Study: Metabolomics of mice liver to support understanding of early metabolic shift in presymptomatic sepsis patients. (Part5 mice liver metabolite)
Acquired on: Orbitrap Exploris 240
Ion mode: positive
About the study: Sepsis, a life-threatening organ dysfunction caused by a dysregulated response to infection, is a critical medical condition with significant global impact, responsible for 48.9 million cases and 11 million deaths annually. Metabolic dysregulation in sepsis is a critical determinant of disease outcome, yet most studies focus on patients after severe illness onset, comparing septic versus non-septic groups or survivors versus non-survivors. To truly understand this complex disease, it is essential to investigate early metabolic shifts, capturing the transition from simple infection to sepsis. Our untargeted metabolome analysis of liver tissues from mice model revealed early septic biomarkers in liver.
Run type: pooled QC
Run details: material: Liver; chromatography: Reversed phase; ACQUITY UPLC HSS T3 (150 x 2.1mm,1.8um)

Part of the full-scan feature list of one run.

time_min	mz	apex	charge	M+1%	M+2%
6.37	502.274	2.8e5	-	-	-
6.37	595.341	2.6e5	-	-	-
6.37	187.108	2.5e5	-	-	-
6.37	638.592	2.0e5	-	-	-
6.37	638.341	2.0e5	-	-	-
6.37	490.284	1.8e5	-	-	-
6.37	631.344	1.7e5	-	-	-
6.37	707.894	1.5e5	2	85	-
6.37	395.727	1.5e5	-	-	-
6.37	656.353	1.4e5	-	-	-
6.37	550.316	1.4e5	-	-	-
6.37	396.213	1.3e5	-	-	-
6.38	691.353	1.1e6	1	37	-
6.38	272.186	9.7e5	-	-	-
6.38	329.150	6.9e5	-	-	-
6.38	416.213	6.4e5	-	-	-
6.38	333.156	6.1e5	-	-	-
6.38	645.349	5.8e5	-	-	-
6.38	253.165	3.8e5	-	-	-
6.38	617.388	3.6e5	-	-	-
6.38	507.267	3.4e5	-	-	-
6.38	659.606	3.4e5	2	43	-
6.38	645.099	3.4e5	-	-	-
6.38	346.180	3.0e5	-	-	-
6.38	319.140	3.0e5	-	-	-
6.38	617.137	2.9e5	-	-	-
6.38	659.855	2.3e5	-	-	-
6.38	261.127	2.3e5	-	-	-
6.38	287.137	2.3e5	-	-	-
6.38	261.145	2.2e5	-	-	-
6.38	389.559	2.0e5	-	-	-
6.38	583.835	1.9e5	-	-	-
6.38	492.288	1.7e5	-	-	-
6.38	424.232	1.7e5	-	-	-
6.38	717.350	1.3e5	-	-	-
6.38	373.245	1.2e5	-	-	-
6.39	540.663	1.4e6	3	90	-
6.39	632.304	5.1e5	-	-	-
6.39	810.491	3.2e5	-	-	-
6.39	634.315	2.9e5	-	-	-
6.39	516.319	2.6e5	-	-	-
6.39	784.690	2.3e5	-	-	-
6.39	102.091	1.3e5	-	-	-
6.41	576.827	6.8e5	2	70	-
6.41	379.221	6.0e5	-	-	-
6.41	384.887	4.1e5	3	72	-
6.41	591.326	3.6e5	-	-	-
6.41	532.779	3.1e5	-	-	-
6.41	163.075	2.9e5	-	-	-
6.41	756.082	2.8e5	3	148	-
6.41	672.543	2.7e5	3	98	-
6.41	784.940	2.4e5	-	-	-
6.41	627.656	2.4e5	2	90	-
6.41	567.565	1.8e5	-	-	-
6.41	627.954	1.5e5	-	-	-
6.41	729.879	1.2e5	-	-	-
6.42	620.892	3.2e5	-	-	-
6.42	786.845	2.6e5	-	-	-
6.42	786.645	2.6e5	-	-	-
6.42	787.046	2.6e5	-	-	-
6.42	807.051	2.2e5	-	-	-
6.42	672.376	2.0e5	3	165	-
6.42	538.283	1.8e5	-	-	-
6.42	787.245	1.5e5	-	-	-
6.42	807.253	1.4e5	-	-	-
6.43	418.753	1.1e6	-	-	-
6.43	402.233	6.4e5	1	24	-
6.43	579.293	4.3e5	-	-	-
6.43	324.189	4.3e5	-	-	-
6.43	328.127	2.0e5	-	-	-
6.43	513.278	2.0e5	-	-	-
6.43	388.184	1.7e5	-	-	-
6.43	534.285	1.6e5	-	-	-
6.43	741.922	1.5e5	-	-	-
6.43	650.859	1.5e5	2	66	-
6.44	417.745	1.4e6	2	44	-
6.44	482.764	9.2e5	2	55	-
6.44	524.598	8.9e5	3	91	-
6.44	780.947	5.0e5	2	87	-
6.44	742.421	4.8e5	-	-	-
6.44	346.216	4.5e5	-	-	-
6.44	691.864	3.3e5	2	58	-
6.44	361.713	3.1e5	-	-	-
6.44	703.128	3.0e5	-	-	-
6.44	366.202	3.0e5	-	-	-
6.44	474.511	2.8e5	-	-	-
6.44	786.394	2.7e5	2	92	-
6.44	703.378	2.7e5	-	-	-
6.44	641.004	1.7e5	3	110	-
6.44	407.229	1.4e5	-	-	-
6.44	736.075	1.2e5	-	-	-
6.45	512.300	1.3e6	3	95	-
6.45	632.011	9.9e5	3	106	-
6.45	105.033	8.2e5	-	-	-
6.45	180.065	7.3e5	-	-	-
6.45	491.254	7.0e5	2	54	-
6.45	701.912	6.6e5	2	82	-
6.45	767.947	6.5e5	2	93	-
6.45	613.331	4.7e5	2	76	-
6.45	686.390	4.6e5	2	85	-
6.45	564.343	3.8e5	3	78	-
6.45	431.262	2.9e5	-	-	-
6.45	474.260	2.8e5	2	77	-
6.45	589.984	2.3e5	-	-	-
6.45	702.877	1.8e5	-	-	-
6.45	81.070	1.8e5	-	-	-
6.45	528.292	1.7e5	-	-	-
6.45	712.904	1.7e5	-	-	-
6.45	423.760	1.5e5	-	-	-
6.46	216.123	8.4e5	-	-	-
6.46	281.150	7.8e5	-	-	-
6.46	202.107	7.3e5	-	-	-
6.46	272.089	6.6e5	-	-	-
6.46	724.380	5.8e5	2	78	-
6.46	701.044	5.7e5	-	-	-
6.46	390.202	4.8e5	-	-	-
6.46	724.130	4.8e5	2	110	-
6.46	706.386	4.4e5	2	84	-
6.46	354.200	3.9e5	-	-	-
6.46	701.712	3.6e5	-	-	-
6.46	215.139	3.2e5	-	-	-
6.46	529.269	2.7e5	3	108	-
6.46	557.322	2.4e5	-	-	-
6.46	202.180	2.3e5	-	-	-
6.46	596.331	2.1e5	-	-	-
6.46	595.930	1.9e5	-	-	-
6.46	334.140	1.8e5	-	-	-
6.46	609.333	1.7e5	-	-	-
6.46	507.227	1.5e5	-	-	-
6.47	678.110	1.1e6	-	-	-
6.47	677.859	8.2e5	2	117	-
6.47	733.902	7.9e5	2	88	-
6.47	522.794	3.8e5	-	-	-
6.47	695.618	2.9e5	2	134	-
6.47	347.171	2.8e5	-	-	-
6.47	316.223	2.6e5	-	-	-
6.47	903.811	2.6e5	-	-	-
6.47	745.393	2.2e5	-	-	-
6.47	156.102	1.9e5	-	-	-
6.47	623.978	1.8e5	3	127	-
6.47	389.588	1.3e5	-	-	-
6.48	784.083	1.2e6	3	114	-
6.48	658.359	1.2e6	2	75	-
6.48	249.127	1.1e6	-	-	-
6.48	588.565	8.3e5	-	-	-
6.48	117.070	7.9e5	-	-	-
6.48	588.314	7.2e5	2	81	-
6.48	267.168	6.4e5	-	-	-
6.48	359.229	5.8e5	-	-	-
6.48	371.228	5.7e5	-	-	-
6.48	298.116	5.3e5	-	-	-
6.48	86.096	5.3e5	-	-	-
6.48	573.817	5.0e5	2	55	-
6.48	545.670	3.2e5	-	-	-
6.48	711.400	2.8e5	-	-	-
6.48	587.844	2.7e5	-	-	-
6.48	583.378	2.6e5	2	89	-
6.48	696.370	2.3e5	-	-	-
6.48	766.400	2.0e5	-	-	-
6.48	504.258	1.7e5	-	-	-
6.48	222.149	1.3e5	-	-	-
6.50	536.299	9.9e5	2	47	-
6.50	530.320	7.8e5	2	63	-
6.50	625.843	6.3e5	2	62	-
6.50	205.083	5.9e5	-	-	-
6.50	754.892	4.9e5	2	77	-
6.50	417.564	3.5e5	3	78	-
6.50	316.127	2.6e5	-	-	-
6.50	756.396	1.5e5	-	-	-
6.50	695.395	1.4e5	-	-	-
6.51	378.734	1.4e6	2	36	-
6.51	508.612	1.1e6	3	66	-
6.51	490.786	1.1e6	2	51	-
6.51	285.124	9.8e5	-	-	-
6.51	458.309	7.4e5	-	-	-
6.51	478.319	7.3e5	-	-	-
6.51	492.279	7.1e5	-	-	-
6.51	773.405	5.7e5	2	91	-
6.51	420.005	5.6e5	2	54	-
6.51	420.256	5.5e5	-	-	-
6.51	104.053	4.8e5	-	-	-
6.51	430.244	3.8e5	-	-	-
6.51	472.324	3.7e5	-	-	-
6.51	753.395	3.1e5	-	-	-
6.51	617.583	2.9e5	-	-	-
6.51	652.063	2.8e5	-	-	-
6.51	691.391	2.2e5	-	-	-
6.51	680.821	1.2e5	-	-	-
6.52	309.144	7.2e5	-	-	-
6.52	586.831	6.3e5	2	57	-
6.52	492.817	6.2e5	-	-	-
6.52	822.775	5.6e5	3	148	-
6.52	317.147	4.8e5	-	-	-
6.52	675.881	3.6e5	2	59	-
6.52	726.764	3.5e5	3	111	-
6.52	782.148	2.8e5	-	-	-
6.52	781.899	2.4e5	2	120	-
6.52	409.242	2.4e5	-	-	-
6.52	414.249	2.1e5	-	-	-
6.52	545.575	1.4e5	-	-	-
6.53	787.954	1.2e6	2	70	-
6.53	387.260	9.4e5	-	-	-
6.53	174.149	6.3e5	-	-	-
6.53	166.086	5.8e5	-	-	-
6.53	789.938	5.0e5	2	94	-
6.53	446.260	4.5e5	-	-	-
6.53	401.287	4.5e5	-	-	-
6.53	72.081	4.4e5	-	-	-
6.53	546.313	3.9e5	-	-	-
6.53	626.811	3.6e5	2	75	-
6.53	636.690	3.2e5	-	-	-
6.53	394.234	2.7e5	-	-	-
6.53	577.310	2.6e5	-	-	-
6.53	130.086	2.5e5	-	-	-
6.53	581.814	2.4e5	2	98	-
6.53	533.850	2.3e5	-	-	-
6.53	577.851	2.0e5	-	-	-
6.53	637.022	1.7e5	-	-	-
6.53	687.394	1.6e5	-	-	-
6.53	798.946	1.3e5	-	-	-
6.54	491.250	1.3e6	-	-	-
6.54	386.719	6.7e5	-	-	-
6.54	578.952	6.2e5	3	99	-
6.54	711.891	6.0e5	2	83	-
6.54	673.358	4.2e5	2	68	-
6.54	484.275	4.0e5	3	85	-
6.54	366.202	4.0e5	-	-	-
6.54	665.016	3.9e5	3	91	-
6.54	382.245	3.8e5	-	-	-
6.54	565.856	3.7e5	-	-	-
6.54	725.910	3.6e5	2	69	-
6.54	580.316	3.2e5	-	-	-
6.54	850.178	2.0e5	-	-	-
6.54	869.474	1.6e5	-	-	-
6.54	99.044	1.3e5	-	-	-
6.55	274.176	6.0e5	-	-	-
6.55	702.373	5.6e5	2	72	-
6.55	421.212	4.6e5	-	-	-
6.55	765.386	3.9e5	-	-	-
6.55	682.381	3.9e5	1	49	-
6.55	572.864	3.6e5	-	-	-
6.55	634.314	2.3e5	-	-	-
6.55	388.184	2.3e5	-	-	-
6.55	705.635	2.2e5	-	-	-
6.55	501.247	2.1e5	-	-	-
6.55	579.980	1.8e5	-	-	-
6.55	418.265	1.5e5	-	-	-
6.55	253.164	1.2e5	-	-	-
6.56	485.327	7.2e5	2	55	-
6.56	463.759	7.2e5	2	67	-
6.56	488.308	5.7e5	1	23	-
6.56	345.213	4.9e5	-	-	-
6.56	503.325	4.1e5	-	-	-
6.56	638.386	4.0e5	-	-	-
6.56	364.227	3.5e5	-	-	-
6.56	690.381	3.0e5	-	-	-
6.56	529.617	3.0e5	-	-	-
6.56	252.166	2.6e5	-	-	-
6.56	553.348	2.5e5	-	-	-
6.56	334.178	2.4e5	-	-	-
6.56	575.323	2.0e5	-	-	-
6.56	764.793	2.0e5	-	-	-
6.56	557.686	2.0e5	-	-	-
6.56	704.714	1.6e5	-	-	-
6.56	540.262	1.5e5	-	-	-
6.56	794.426	1.3e5	-	-	-
6.57	598.356	1.3e6	-	-	-
6.57	620.338	1.0e6	1	23	-
6.57	478.272	7.7e5	2	59	-
6.57	781.403	3.6e5	-	-	-
6.57	760.411	1.2e5	-	-	-
6.58	578.359	1.2e6	2	54	-
6.58	260.160	6.6e5	-	-	-
6.58	566.297	4.5e5	3	67	-
6.58	509.201	4.5e5	-	-	-
6.58	516.314	3.9e5	-	-	-
6.58	656.350	3.6e5	-	-	-
6.58	438.725	3.4e5	-	-	-
6.58	698.039	2.9e5	-	-	-
6.58	223.154	2.1e5	-	-	-
6.58	120.081	1.4e5	-	-	-
6.60	472.325	9.3e5	-	-	-
6.60	874.831	7.6e5	-	-	-
6.60	846.467	7.0e5	2	100	-
6.60	371.235	5.9e5	-	-	-
6.60	875.032	5.6e5	-	-	-
6.60	874.631	5.2e5	-	-	-
6.60	688.695	4.5e5	3	80	-
6.60	729.194	3.9e5	3	84	-
6.60	729.026	3.9e5	3	129	-
6.60	875.232	3.7e5	-	-	-
6.60	542.799	3.6e5	-	-	-
6.60	875.432	3.0e5	-	-	-
6.60	695.054	2.5e5	-	-	-
6.60	874.430	2.2e5	-	-	-
6.60	769.422	2.1e5	-	-	-
6.60	775.408	1.9e5	3	76	-
6.60	651.706	1.8e5	3	87	-
6.61	636.347	1.4e6	2	75	-
6.61	797.200	1.2e6	-	-	-
6.61	796.800	1.2e6	-	-	-
6.61	302.207	7.8e5	-	-	-
6.61	607.369	7.8e5	3	104	-
6.61	331.989	7.1e5	3	57	-
6.61	524.004	6.8e5	3	103	-
6.61	797.401	6.6e5	-	-	-
6.61	796.599	6.4e5	1	81	-
6.61	612.040	4.8e5	3	96	-
6.61	664.335	4.5e5	3	62	-
6.61	324.189	4.3e5	-	-	-
6.61	490.287	3.3e5	-	-	-
6.61	497.480	3.2e5	2	66	-
6.61	574.319	3.2e5	-	-	-
6.61	511.794	2.9e5	-	-	-
6.61	664.502	2.7e5	-	-	-
6.61	171.113	2.6e5	-	-	-
6.61	489.274	2.5e5	2	88	-
6.61	542.349	1.9e5	-	-	-
6.61	645.411	1.9e5	-	-	-
6.61	346.234	1.5e5	-	-	-
6.61	807.579	1.4e5	-	-	-
6.61	581.811	1.2e5	-	-	-
6.62	336.192	1.2e6	-	-	-
6.62	368.161	1.1e6	-	-	-
6.62	497.794	7.2e5	2	50	-
6.62	373.281	7.0e5	-	-	-
6.62	646.320	6.3e5	-	-	-
6.62	358.174	6.2e5	-	-	-
6.62	433.748	6.1e5	-	-	-
6.62	296.158	5.7e5	-	-	-
6.62	256.166	5.1e5	-	-	-
6.62	581.335	2.9e5	3	150	-
6.62	225.160	2.6e5	-	-	-
6.62	418.209	2.3e5	-	-	-
6.62	492.269	2.2e5	-	-	-
6.62	849.438	1.9e5	-	-	-
6.62	858.454	1.7e5	-	-	-
6.62	786.001	1.7e5	-	-	-
6.62	667.343	1.4e5	-	-	-
6.63	255.132	1.3e6	-	-	-
6.63	449.241	1.2e6	-	-	-
6.63	449.040	9.2e5	-	-	-
6.63	449.441	8.7e5	-	-	-
6.63	580.070	6.7e5	-	-	-
6.63	579.819	5.4e5	2	70	-
6.63	413.755	4.5e5	-	-	-
6.63	772.757	4.0e5	3	134	-
6.63	449.642	3.9e5	-	-	-
6.63	709.386	3.4e5	1	70	-
6.63	755.386	3.0e5	-	-	-
6.63	586.339	2.9e5	3	76	-
6.63	213.160	2.9e5	-	-	-
6.63	187.097	2.7e5	-	-	-
6.63	398.231	2.6e5	-	-	-
6.63	519.303	2.4e5	-	-	-
6.63	568.346	2.2e5	-	-	-
6.63	567.297	2.1e5	-	-	-
6.63	171.102	2.0e5	-	-	-
6.64	831.217	7.4e5	1	31	-
6.64	831.414	6.4e5	-	-	-
6.64	831.819	5.8e5	-	-	-
6.64	527.355	5.7e5	-	-	-
6.64	504.613	4.8e5	-	-	-
6.64	623.842	4.5e5	2	41	-
6.64	623.591	3.0e5	2	111	-
6.64	803.093	1.7e5	-	-	-
6.64	772.409	1.7e5	-	-	-
6.64	524.774	1.6e5	-	-	-
6.65	377.146	1.0e6	-	-	-
6.65	336.138	7.3e5	-	-	-
6.65	831.617	6.9e5	-	-	-
6.65	399.128	5.9e5	-	-	-
6.65	800.004	4.7e5	-	-	-
6.65	327.137	4.3e5	-	-	-
6.65	675.387	4.3e5	3	87	-
6.65	799.602	4.0e5	-	-	-
6.65	799.803	3.9e5	-	-	-
6.65	800.205	2.9e5	-	-	-
6.65	262.165	2.9e5	-	-	-
6.65	515.316	2.4e5	-	-	-
6.65	646.345	2.2e5	-	-	-
6.65	612.647	2.1e5	3	106	-
6.65	350.206	2.0e5	-	-	-
6.65	771.397	1.8e5	-	-	-
6.65	771.231	1.5e5	-	-	-
6.66	559.801	9.9e5	2	61	-
6.66	318.202	6.2e5	-	-	-
6.66	596.328	5.0e5	2	50	-
6.66	585.366	4.6e5	-	-	-
6.66	867.033	4.4e5	2	100	-
6.66	373.245	4.1e5	-	-	-
6.66	676.360	4.0e5	3	136	-
6.66	665.358	3.9e5	-	-	-
6.66	709.076	3.8e5	-	-	-
6.66	450.237	3.0e5	-	-	-
6.66	569.654	2.9e5	-	-	-
6.66	705.368	2.0e5	-	-	-
6.66	658.339	1.9e5	-	-	-
6.66	649.686	1.6e5	-	-	-
6.67	338.205	1.0e6	-	-	-
